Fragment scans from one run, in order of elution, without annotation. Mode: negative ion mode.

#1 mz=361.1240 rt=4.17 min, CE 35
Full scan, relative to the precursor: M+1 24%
61.988 (999), 298.240 (88), 90.120 (84), 174.944 (82), 120.971 (76), 165.808 (74)

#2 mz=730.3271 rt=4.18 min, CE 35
684.436 (999), 552.339 (676), 158.976 (621), 594.387 (564), 100.933 (554), 462.288 (522), 115.920 (309), 407.163 (233), 559.127 (210), 646.839 (193), 117.991 (193), 82.948 (171), 98.066 (170)

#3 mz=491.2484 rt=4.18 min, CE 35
100.933 (999), 158.974 (858), 115.920 (657), 445.350 (198), 223.203 (97), 196.102 (93), 190.858 (92), 300.364 (92), 82.930 (91), 355.229 (88), 326.402 (78), 71.930 (76)

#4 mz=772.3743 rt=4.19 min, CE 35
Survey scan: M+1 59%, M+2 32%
158.974 (999), 726.477 (789), 100.933 (673), 575.623 (320), 374.331 (288), 242.849 (286), 268.010 (258), 206.758 (249), 115.920 (229), 115.948 (189), 96.070 (166)

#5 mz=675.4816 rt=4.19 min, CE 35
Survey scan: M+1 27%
370.890 (999), 638.790 (948), 355.787 (866), 387.863 (853), 194.893 (852), 599.784 (816), 614.065 (781), 136.971 (734)

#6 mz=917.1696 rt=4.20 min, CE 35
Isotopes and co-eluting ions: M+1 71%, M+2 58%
100.933 (999), 158.975 (839), 115.920 (401), 430.857 (295), 729.759 (242), 670.684 (236), 289.095 (204), 126.006 (202), 202.238 (191), 113.048 (160), 106.056 (141), 97.868 (129), 96.096 (122)

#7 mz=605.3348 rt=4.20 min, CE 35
158.975 (999), 100.933 (785), 115.920 (658), 422.912 (212), 112.985 (211), 117.893 (195), 598.069 (190), 257.914 (166), 165.016 (165)

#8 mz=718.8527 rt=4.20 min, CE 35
174.956 (999), 515.693 (739), 294.968 (716), 131.111 (695), 184.925 (664), 87.868 (636), 472.265 (621), 266.221 (617), 84.894 (579)

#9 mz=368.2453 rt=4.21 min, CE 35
324.092 (999), 224.076 (604), 296.096 (533), 199.044 (237), 268.065 (197), 332.253 (165), 255.825 (148), 233.022 (144)

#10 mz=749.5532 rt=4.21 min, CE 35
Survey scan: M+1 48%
749.551 (999), 522.928 (650), 498.091 (624), 601.269 (600), 123.833 (578), 160.125 (573), 205.199 (565), 309.150 (536), 211.123 (503), 101.001 (352)

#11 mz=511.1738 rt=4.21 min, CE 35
333.072 (999), 465.168 (633), 238.931 (376), 102.956 (370), 112.985 (320), 315.061 (221), 260.881 (216), 89.954 (185), 306.918 (182), 401.173 (170), 106.133 (162), 76.108 (155)

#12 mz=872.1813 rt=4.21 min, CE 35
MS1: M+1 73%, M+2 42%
112.985 (999), 760.177 (609), 666.187 (602), 780.261 (452), 635.801 (438), 196.232 (435), 205.223 (424), 246.006 (415), 139.978 (372), 138.857 (310), 96.921 (286), 95.058 (225), 95.106 (203)

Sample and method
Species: Homo sapiens
MS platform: Obitrap ID-X Tribrid
Run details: material: tibial bone; decomposition stage: Fresh; time: 2-10 days (fresh, pre-placement); clinical group: deceased body donor; method: HILIC, negative ESI, metabolomics
Study: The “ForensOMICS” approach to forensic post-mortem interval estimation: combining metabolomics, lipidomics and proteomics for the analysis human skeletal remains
